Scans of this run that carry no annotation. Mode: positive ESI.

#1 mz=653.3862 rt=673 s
653.3905;999 477.7664;111 305.1726;103 140.0442;101 165.9770;101 506.8253;101 119.0473;93 435.8063;93 259.1744;91 407.2526;84 140.9657;81 429.0047;81 454.3665;81 315.1404;79 170.9504;76 381.7358;76 593.3857;74 157.0145;71 446.2273;71 177.1234;69 227.0884;69 266.2891;69

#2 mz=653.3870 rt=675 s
653.3865;999 608.3177;220 233.7905;161 85.0295;155 419.3176;144 419.1812;137 488.3297;137 156.9838;127 294.1021;127 151.1468;124 216.0421;124 278.1369;124 301.7306;124 350.0294;124 589.3188;124 285.8966;117 504.7795;117 650.4042;117 468.2368;113 181.0843;110 219.0293;110 445.7262;110

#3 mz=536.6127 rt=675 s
536.6151;999 282.2833;97 284.3365;68 466.7434;56 285.3396;44 475.2915;43 534.3805;42 256.9923;40 271.1165;38 262.1456;37 248.2458;35 167.0603;35 225.1862;35 347.2255;35 174.9584;33 531.0783;33 449.1173;32 497.9076;32 297.9276;31 239.1161;30 247.0974;30 497.2712;30

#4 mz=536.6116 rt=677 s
536.6124;999 299.3034;54 461.7938;52 81.0677;41 234.1940;37 118.0850;37 406.7611;34 319.8009;33 486.7169;32 282.2814;31 293.2076;31 328.2143;31 330.9893;31 205.1006;29 137.1293;28 191.1859;28 425.7233;28 251.1742;27 472.3002;27 285.0258;27 285.3305;26 479.2284;26

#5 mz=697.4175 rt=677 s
697.4199;999 640.6086;128 550.5746;123 181.0020;120 210.0814;120 228.1365;104 251.0958;104 111.0830;102 221.1199;102 321.6792;102 596.3854;102 521.8442;99 154.0024;96 348.9852;96 350.3385;93 436.8109;93 582.1772;93 507.2707;91 217.0977;88 369.7030;88 144.0764;85 321.1306;85

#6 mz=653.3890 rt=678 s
653.3817;999 137.1021;206 223.0873;171 452.9709;171 463.7090;156 253.1030;149 97.0644;142 239.0717;142 589.4834;142 177.0878;139 475.9875;139 419.3555;135 650.3328;132 197.0760;128 573.0485;128 199.0898;124 355.7974;124 266.2730;121 348.6662;121 609.2315;110 115.0772;107 315.9742;107

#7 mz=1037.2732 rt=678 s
239.0929;999 355.0736;920 356.0696;522 295.1061;416 326.9600;351 299.0684;342 300.0650;333 207.0374;296 285.0132;287 430.1064;278 225.0439;268 240.1018;264 167.0544;254 301.0551;250 228.0251;236 359.0310;236 873.5221;222 203.1090;217 286.0067;217 503.1045;217 603.0598;213 197.0240;208

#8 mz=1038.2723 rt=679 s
355.0719;999 149.0447;732 147.0676;453 281.0484;445 357.0694;433 239.0949;392 356.0679;360 299.0594;311 505.1054;283 285.0126;279 431.0848;255 207.0318;251 504.1003;247 140.0688;222 429.0796;218 221.1223;214 269.0078;206 301.0695;202 295.1040;186 412.7454;178 360.0284;174 167.0570;170

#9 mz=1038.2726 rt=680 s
355.0670;999 225.0437;770 239.0955;691 299.0573;687 206.0615;470 356.0735;371 359.0294;300 221.0889;261 430.0896;245 206.1163;213 503.1114;213 268.9976;205 697.3416;201 257.9613;194 302.0616;190 355.1321;182 300.0696;178 506.1018;170 416.0378;166 418.9887;158 241.0985;154 168.0597;150

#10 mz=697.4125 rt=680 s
697.4108;999 350.9708;98 507.8015;98 267.0463;92 630.5954;92 412.1711;90 311.1778;88 314.2462;84 268.9761;80 681.1016;80 271.1584;77 634.5425;77 234.1891;73 447.1895;73 307.1440;71 299.0587;69 347.2202;69 366.8450;69 657.2966;69 660.1535;69 695.2968;69 124.0449;67

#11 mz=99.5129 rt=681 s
97.0101;999 88.0051;715 98.0076;157 78.9981;137 89.0017;86 76.9327;48 96.0204;39 84.9945;31 83.9973;27 89.9967;25 92.9607;24 79.9997;23

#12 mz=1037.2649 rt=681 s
299.0597;999 355.0764;536 429.0964;363 359.0260;347 358.0633;251 285.0110;235 239.0985;228 167.0568;220 295.1120;193 287.0145;189 577.1373;189 356.0896;185 371.7505;185 221.0854;181 683.4741;174 503.0919;170 266.9980;166 797.5060;158 225.0436;154 305.9820;154 741.4213;154 91.0560;150

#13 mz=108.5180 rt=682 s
97.0105;999 98.0150;518 95.0305;252 99.0039;206 107.0142;174 106.0128;160 76.9373;156

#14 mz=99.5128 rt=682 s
97.0095;999 88.0047;561 78.9996;196 98.0080;191 83.9982;41 94.0008;38 87.0090;25 92.9482;25 95.0359;13

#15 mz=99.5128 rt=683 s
97.0099;999 88.0054;587 98.0071;399 89.0029;78 78.9971;37 93.9998;33 90.0027;31 96.9893;27 84.9430;24 85.9407;22 91.0122;22 97.9561;17

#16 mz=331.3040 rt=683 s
331.2995;999 313.2914;578 117.0745;547 308.9027;330 99.0644;260 166.0980;252 129.0751;248 329.1504;236 240.2695;232 113.0809;220 97.1040;165 181.2043;165 199.9314;165 76.9776;157 119.0883;153 147.0812;150 313.1861;150 117.9630;145 230.8930;145 79.0023;142 163.0007;142 328.7511;138

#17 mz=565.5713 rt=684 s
310.3102;999 282.2795;878 565.5685;624 309.3233;340 283.2814;330 281.2995;289 311.3119;221 327.3308;170 493.2404;154 442.3094;146 356.1425;138 547.5728;138 299.3052;113 95.0829;111 191.8789;108 388.4237;100 184.8831;97 227.7717;97 83.0870;95 109.1008;95 352.8049;92 499.7204;89

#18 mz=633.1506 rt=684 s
633.1488;999 311.2958;240 374.1033;199 184.0850;178 558.1025;178 583.7808;166 631.4293;166 580.1060;162 285.1326;158 486.2516;158 221.1176;149 239.1244;149 160.0009;145 304.1315;145 532.1139;141 631.3309;137 414.7948;133 631.5279;133 85.1017;129 371.1912;124 597.2109;120 631.2259;120

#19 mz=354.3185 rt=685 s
331.3029;999 313.2928;467 332.3073;439 148.0880;211 354.3215;206 131.0872;187 331.8507;178 330.3097;173 333.8185;140 181.0894;135 113.0777;132 299.7927;126 133.1057;121 101.0442;112 117.0745;112 147.0794;112 115.0574;107 155.1804;104 145.1076;102 75.0249;99 167.1106;99 247.0476;99

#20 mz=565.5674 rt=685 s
310.3110;999 282.2776;801 565.5737;559 311.3146;373 299.3045;179 283.2806;173 309.3242;169 327.3446;147 184.0740;122 162.9077;112 311.1907;98 281.3102;90 290.9013;88 125.0586;82 548.2310;79 279.1911;75 181.0537;73 200.9533;73 123.0436;71 309.1338;71 363.1823;67 486.6650;67

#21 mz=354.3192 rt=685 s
331.3024;999 354.3151;477 313.2940;322 332.3065;310 75.0252;305 131.0896;290 99.0618;232 113.0783;213 77.0057;210 349.3096;206 314.2916;194 95.0196;150 197.0684;150 147.0830;140 101.0641;123 324.9904;106 159.1198;104 233.8977;104 166.8717;102 332.6923;102 141.0940;99 274.9163;97

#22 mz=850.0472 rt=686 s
808.0024;999 184.0782;177 808.9918;124 227.9258;114 228.9118;98 391.9357;97 167.9391;82 847.4553;71 131.0901;59 441.7255;55 175.9913;54 405.7570;54 807.8076;52 356.0665;51 320.9208;50 367.1516;49 414.9620;49 123.0426;46 332.3118;46 421.1653;46 697.5820;46 755.0376;46

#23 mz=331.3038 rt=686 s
331.2997;999 147.0853;261 162.9048;222 77.0059;220 313.2915;212 97.1049;171 95.0176;156 329.1555;130 314.2954;125 131.0896;117 125.1361;109 132.0899;103 91.0577;99 185.0097;97 104.9551;92 109.0907;92 117.0767;90 85.1050;86 265.8793;84 75.0255;76 99.0404;76 157.0757;76

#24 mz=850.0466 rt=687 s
808.0019;999 809.0031;197 850.0551;119 655.9758;83 471.9503;79 97.0642;63 451.9487;63 139.0767;62 358.9495;62 332.9551;61 320.9154;59 131.0727;58 675.9781;58 676.9892;58 234.9616;57 236.9627;53 293.1693;53 416.0191;53 165.0489;52 263.8449;52 248.9146;49 254.9754;49

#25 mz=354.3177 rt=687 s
331.3055;999 354.3206;536 349.3177;362 230.1372;302 313.2917;271 314.2926;265 147.0900;221 77.0034;214 76.9981;170 95.0172;170 133.9765;158 254.2957;148 246.9378;139 202.0660;129 333.3337;129 121.0993;126 117.0764;120 113.0774;117 224.1028;113 331.0732;113 83.0892;110 350.3222;107

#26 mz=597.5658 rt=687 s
597.5643;999 435.8145;95 267.2522;93 327.2787;83 214.1328;78 207.0683;74 315.2334;72 479.3606;72 376.1981;70 595.2592;70 336.1215;69 582.4975;67 595.9339;65 436.2984;64 163.0020;62 211.1012;62 161.0576;59 357.0751;59 538.1926;59 205.1065;56 321.8745;56 250.1127;54

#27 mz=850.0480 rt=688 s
808.0036;999 808.9985;267 675.9738;261 184.0744;228 193.0177;101 429.0894;99 228.9248;96 299.9326;93 256.9714;85 212.9152;80 155.0725;74 371.1044;69 320.8199;64 319.9360;61 359.9504;61 439.2821;58 823.5391;58 471.2601;57 156.0701;55 228.0200;55 178.0976;54 284.8098;52

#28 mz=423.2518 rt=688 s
377.2218;999 395.2321;779 174.9893;658 359.2130;653 400.2384;546 177.0060;512 379.2139;478 185.0140;439 191.0007;370 187.0284;361 195.0689;361 361.2064;331 421.2194;317 203.0219;312 360.2165;312 123.0432;307 396.2466;297 378.2432;292 169.0321;288 402.2389;278 398.2366;263 343.2043;253

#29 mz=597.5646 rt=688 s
597.5679;999 435.8094;105 203.1286;94 183.0658;90 310.3318;84 595.3153;84 137.1362;82 435.2997;75 207.1151;74 181.0844;68 348.7245;68 118.0404;65 133.0801;65 221.1145;65 256.8863;63 353.1159;63 431.2017;63 558.2617;63 131.0914;62 194.9951;62 350.2513;62 578.4518;62

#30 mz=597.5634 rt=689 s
597.5642;999 435.2969;117 595.6050;115 123.0448;91 215.0158;74 310.3124;74 226.1869;72 595.2643;72 206.0009;69 170.1070;65 436.8043;65 197.1371;62 99.0619;61 168.0568;61 577.6417;61 471.0971;59 547.4764;59 305.1503;55 221.1194;52 427.8092;52 594.5651;52 283.1481;51

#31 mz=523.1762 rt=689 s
521.3110;999 495.1513;394 223.0642;279 357.0595;181 396.0024;181 497.1506;177 277.0938;174 299.0591;168 151.0772;161 216.9238;161 302.9707;161 193.8798;151 195.0318;145 314.9495;135 314.9812;135 190.0311;131 158.0051;128 207.0370;128 523.1785;128 140.9919;125 143.9723;125 242.9115;125

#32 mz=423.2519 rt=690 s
377.2277;999 359.2117;947 395.2284;749 397.2238;432 153.0571;418 341.1957;410 199.0300;369 158.9979;291 174.9898;276 157.0175;272 181.0516;242 191.0222;235 185.0093;227 379.2146;227 382.2319;224 191.0019;216 396.2443;216 400.2458;205 263.0154;198 324.8119;194 253.0901;190 160.9889;183

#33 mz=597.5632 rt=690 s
597.5665;999 311.3107;64 345.2804;64 581.5468;61 216.1876;60 225.0374;59 75.0237;55 190.9006;48 400.7798;48 341.1638;45 396.3897;45 112.1234;43 164.9706;43 96.0894;42 213.0959;42 363.3241;42 435.2943;42 76.9327;41 323.1451;41 213.0064;40 264.2737;40 209.1128;39

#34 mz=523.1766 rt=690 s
521.3038;999 497.1711;199 193.8771;172 329.9015;162 171.9819;155 451.7313;152 474.7466;152 495.1587;152 123.0788;146 267.2756;146 399.0696;146 492.1360;146 233.0168;136 271.1339;136 322.9692;132 380.1855;132 471.1121;132 123.0372;129 139.0336;126 195.1033;126 264.8888;126 386.9731;126

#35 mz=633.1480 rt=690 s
633.1512;999 631.5433;151 631.4878;139 520.6672;116 286.0198;109 316.2716;104 354.8000;102 124.0835;100 339.7918;100 541.4174;97 218.9178;95 89.0597;93 155.0641;90 237.1090;90 223.1304;88 370.9519;88 353.2062;83 162.9044;81 284.8107;81 619.0078;81 225.0401;79 359.1724;79

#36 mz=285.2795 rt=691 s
261.8923;999 263.8946;719 233.8996;685 281.8993;651 238.8782;471 243.8842;408 228.8938;359 230.8728;352 279.9103;348 220.8663;344 215.8956;322 115.9634;221 235.8949;210 145.1227;206 192.8671;198 209.1199;183 116.9662;180 245.8846;180 216.8820;168 174.8663;161 202.8777;157 243.8491;157

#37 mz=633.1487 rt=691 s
633.1462;999 223.0648;143 190.8943;131 508.1475;114 367.7484;112 378.7854;98 286.9539;95 295.6854;95 101.0948;93 487.3068;93 225.0698;91 488.6507;86 609.1033;86 373.0823;83 97.0986;81 365.7404;81 426.1963;81 569.0934;81 631.4172;81 303.0514;79 358.0325;79 423.1996;79

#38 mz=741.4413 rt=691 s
741.4357;999 562.1616;186 274.1307;183 123.0414;172 295.1563;172 430.0634;172 331.3108;169 518.6766;165 410.7762;152 355.0678;145 141.0455;141 739.4920;141 184.0773;138 183.0549;134 209.1232;134 331.1326;131 168.1072;127 463.2540;124 186.0221;121 469.2212;121 725.4271;121 719.5720;117

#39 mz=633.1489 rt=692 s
633.1512;999 209.0813;103 225.0463;90 123.0811;79 511.3348;79 377.1898;72 469.5327;66 521.7430;60 446.1188;58 117.9630;57 355.0829;57 447.0855;57 123.0438;54 264.2041;54 573.4682;54 111.0829;52 132.9836;52 169.0807;51 373.1046;51 450.1458;51 197.1143;48 459.2792;48

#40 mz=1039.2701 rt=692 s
299.0648;999 225.0455;764 429.0894;657 356.0677;627 239.1001;624 355.0700;624 167.0549;519 149.0444;335 295.1016;332 359.0263;328 301.0601;281 504.1094;270 503.1053;267 281.0544;263 505.1080;238 221.0837;227 300.0731;227 357.0684;206 265.0203;202 223.0839;198 241.0914;198 430.0799;198

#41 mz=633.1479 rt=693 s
633.1492;999 631.3248;67 373.1041;63 631.4391;63 299.0610;62 278.1714;58 243.0171;57 225.0457;54 387.2045;54 343.0129;53 419.3246;53 375.7988;51 631.0178;51 372.0996;50 410.1880;47 415.1654;46 492.2133;45 276.9233;42 161.0445;40 263.1222;39 407.8513;39 502.0509;39

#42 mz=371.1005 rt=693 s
331.3040;999 349.3129;285 285.0108;230 77.0051;159 369.1880;139 355.0712;137 371.0995;132 332.3093;128 313.2917;124 286.0072;123 100.1157;119 131.0873;110 357.0721;110 356.0694;90 240.0887;84 357.0327;82 95.0155;80 203.0535;80 75.0268;79 143.0678;79 119.0531;77 111.0802;75

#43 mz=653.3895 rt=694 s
653.3896;999 353.2679;119 651.1433;110 239.0947;108 232.9972;103 264.0261;103 225.0593;101 281.1431;99 355.0770;99 476.9946;96 473.1011;92 538.0903;90 177.1133;87 424.7621;87 302.0731;85 336.8880;85 431.3827;85 292.9243;78 227.1277;76 491.0909;76 123.1153;73 233.0671;73

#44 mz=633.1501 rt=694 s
633.1510;999 372.1064;64 357.0721;41 373.0947;34 361.0266;30 371.1135;30 298.0880;26 269.9920;24 208.0379;23 299.0714;22 355.0657;20 356.0784;20 287.0107;18 375.1052;18 301.0677;17 623.5992;17 287.0441;16 140.9900;16 448.1350;16 473.4417;15 565.7514;15 631.4838;15

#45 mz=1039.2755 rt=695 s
355.0691;999 239.0956;782 359.0269;664 299.0603;622 225.0421;480 300.0696;435 282.0535;426 429.0952;398 167.0579;380 356.0719;377 267.0011;326 295.1090;320 285.0140;302 222.0853;284 344.9843;269 283.0195;253 504.1127;232 281.0530;229 357.0664;211 430.0844;202 265.0251;196 577.1355;190

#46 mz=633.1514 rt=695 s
633.1507;999 357.0678;50 372.1011;49 373.0966;44 299.0688;36 225.0473;35 374.1004;30 302.0576;28 371.1088;28 223.0664;28 287.0114;26 609.9118;24 123.1203;23 193.0005;23 449.1223;23 288.0142;22 448.1422;22 243.2166;22 269.0024;22 285.0102;22 300.0623;21 91.0573;20

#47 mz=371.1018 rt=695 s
355.0703;999 331.3022;419 285.0162;310 91.0587;259 313.3113;207 95.0168;158 356.0718;158 371.1000;140 117.0757;134 286.0260;120 147.0826;114 217.1928;103 267.0058;103 299.0411;103 75.0267;98 119.0533;98 147.0636;91 156.0230;91 179.0983;89 333.1148;89 97.0986;87 185.0789;87

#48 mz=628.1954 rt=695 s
371.1005;999 355.0733;705 223.0644;555 225.0463;507 285.0103;473 299.0620;454 297.0826;329 356.0707;304 373.0962;296 372.1031;292 281.0521;240 359.0310;233 445.1199;192 207.0356;165 360.0354;122 286.0070;120 446.1350;118 287.0096;108 429.0962;102 447.1238;91 301.0562;87 268.9820;84

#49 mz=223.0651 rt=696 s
223.0650;999 200.9716;860 192.0042;702 207.0348;545 191.0002;421 209.0131;373 177.9567;354 112.9249;234 156.9827;182 153.9586;163 191.9697;153 137.9625;143 111.0802;134 114.9558;120 182.9645;120

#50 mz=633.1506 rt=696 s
633.1527;999 357.0684;115 372.1067;92 373.1003;56 225.0401;49 267.0057;38 223.0661;38 356.0659;37 283.0295;34 224.0640;33 355.0714;32 281.0527;29 301.0631;28 374.1051;28 371.0989;26 226.0506;22 268.0063;22 250.9710;21 300.0629;20 286.9969;20 97.0298;19 219.0555;19

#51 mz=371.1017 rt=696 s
355.0699;999 331.3063;863 285.0129;624 95.0163;580 299.0609;234 267.0019;231 117.0767;229 96.0165;193 91.0627;177 75.0252;172 131.0900;172 97.0491;170 113.0274;157 250.9673;154 172.0974;146 315.2838;141 123.0408;136 356.0665;131 354.1541;126 179.1097;123 115.9667;108 254.9539;108

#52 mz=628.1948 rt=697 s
371.0994;999 355.0702;966 223.0644;919 225.0438;813 373.0952;494 285.0104;490 372.1033;465 299.0653;458 356.0707;375 207.0322;345 267.0004;254 281.0495;211 446.1187;211 250.9675;204 300.0660;202 445.1180;181 357.0722;174 359.0298;162 297.0740;132 268.9950;126 267.9976;123 341.0152;110

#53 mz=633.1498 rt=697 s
633.1497;999 299.0608;58 287.0111;54 253.0880;53 355.0729;53 225.0484;50 373.1041;47 329.1608;41 208.9996;36 630.4210;34 631.4813;34 340.9564;34 356.0782;33 601.5307;33 285.0036;32 433.7269;32 97.0979;30 209.0288;30 379.9030;30 267.0019;29 529.6734;29 631.4342;29

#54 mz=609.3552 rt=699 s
609.3573;999 607.5143;182 224.0646;138 155.0304;125 371.0976;111 196.0280;107 454.7445;105 356.0750;93 445.1733;91 606.4207;91 123.0817;73 211.0402;73 383.7322;71 525.3203;71 499.0920;69 607.3168;69 140.9983;67 197.2331;67 246.0640;65 284.9874;65 289.0968;65 560.8287;65

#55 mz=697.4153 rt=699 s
697.4145;999 131.0834;136 358.9798;121 371.1073;93 574.8268;91 693.4525;91 345.7175;84 567.3649;84 279.2308;80 311.2922;80 438.1573;80 161.0355;78 677.9883;78 215.0856;76 230.8194;76 214.1209;74 497.5175;74 361.7704;71 528.1916;71 605.5662;71 694.4268;71 695.6407;71

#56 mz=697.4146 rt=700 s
697.4247;999 657.7881;528 184.0732;323 185.0784;285 617.7150;271 359.1584;247 173.0092;243 642.5248;238 99.0460;219 694.6052;219 193.0888;214 384.3271;209 86.0936;195 139.9774;195 112.0195;190 514.1860;181 409.1453;166 185.1181;162 209.8810;162 596.2487;162 651.4543;162 189.1120;157

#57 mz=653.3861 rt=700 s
653.3870;999 250.1842;100 497.2152;90 471.7260;79 575.6353;79 583.9916;79 298.0806;75 329.1589;75 434.2809;75 287.1541;74 330.1619;74 352.7254;74 223.0677;70 240.0669;70 345.7049;68 591.3168;68 249.1064;66 326.0495;66 466.7659;66 82.0586;62 266.9962;62 400.1412;62

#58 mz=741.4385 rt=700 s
741.4399;999 239.1003;136 507.2643;130 326.9623;122 315.1418;119 333.7025;117 104.1073;114 299.0818;111 672.6068;108 110.9499;94 225.0399;94 389.2109;94 301.0688;92 566.0004;92 474.6735;89 669.3597;89 336.7796;86 503.1035;86 557.7032;86 600.6063;86 207.0379;83 315.1754;83

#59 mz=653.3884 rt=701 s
653.3853;999 155.0632;114 650.4341;114 607.3440;106 503.6102;96 265.2809;93 132.9859;89 264.2739;87 413.2328;85 194.0344;83 111.0843;79 121.0753;75 240.9541;73 140.0644;69 313.0367;69 181.0860;66 369.9170;66 607.3959;66 615.9173;66 649.4235;66 201.9767;64 309.1964;64

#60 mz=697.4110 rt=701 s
697.4099;999 237.0513;145 167.0111;116 262.9637;114 90.9776;103 202.0979;100 247.0049;95 413.6829;92 334.7893;90 335.0152;90 337.2701;90 386.7394;90 184.0723;87 473.3177;87 589.7953;87 640.5865;87 654.0548;87 209.0799;85 271.1181;85 207.0332;82 218.8689;82 242.9889;82

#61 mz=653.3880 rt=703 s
653.3829;999 109.0489;111 176.8591;109 114.9684;107 599.2964;89 465.7511;86 245.0863;82 349.8666;82 620.9210;79 221.0713;77 248.8955;77 386.8433;75 503.4050;75 370.9807;73 417.3669;73 323.1505;70 411.3259;70 525.1005;70 578.4960;70 613.5920;70 185.0854;68 651.2803;68

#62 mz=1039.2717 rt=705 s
355.0692;999 299.0666;944 239.0936;681 356.0716;439 225.0416;401 429.0987;348 167.0588;310 240.0967;285 503.1068;272 207.0331;260 147.0661;249 357.0699;242 504.1027;237 149.0468;228 221.0916;223 359.0287;214 226.0400;210 285.0127;207 209.0168;203 301.0584;180 360.0262;164 415.0400;157

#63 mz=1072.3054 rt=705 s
371.1031;999 285.0158;754 281.0579;647 266.9992;624 282.0586;615 355.0709;555 299.0662;541 225.0427;522 356.0690;504 429.0869;500 341.0207;384 359.0353;384 445.1247;384 360.0307;328 297.0837;268 248.9923;254 431.0882;254 207.0320;250 267.9998;227 520.1403;227 357.0844;222 311.9710;213

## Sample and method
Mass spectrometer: maXis 4G
Study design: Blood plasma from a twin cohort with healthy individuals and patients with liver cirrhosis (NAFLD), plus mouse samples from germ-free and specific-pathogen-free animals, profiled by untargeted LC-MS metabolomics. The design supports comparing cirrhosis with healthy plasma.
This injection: run type: blank
Title: Nobel twin study blood plasma
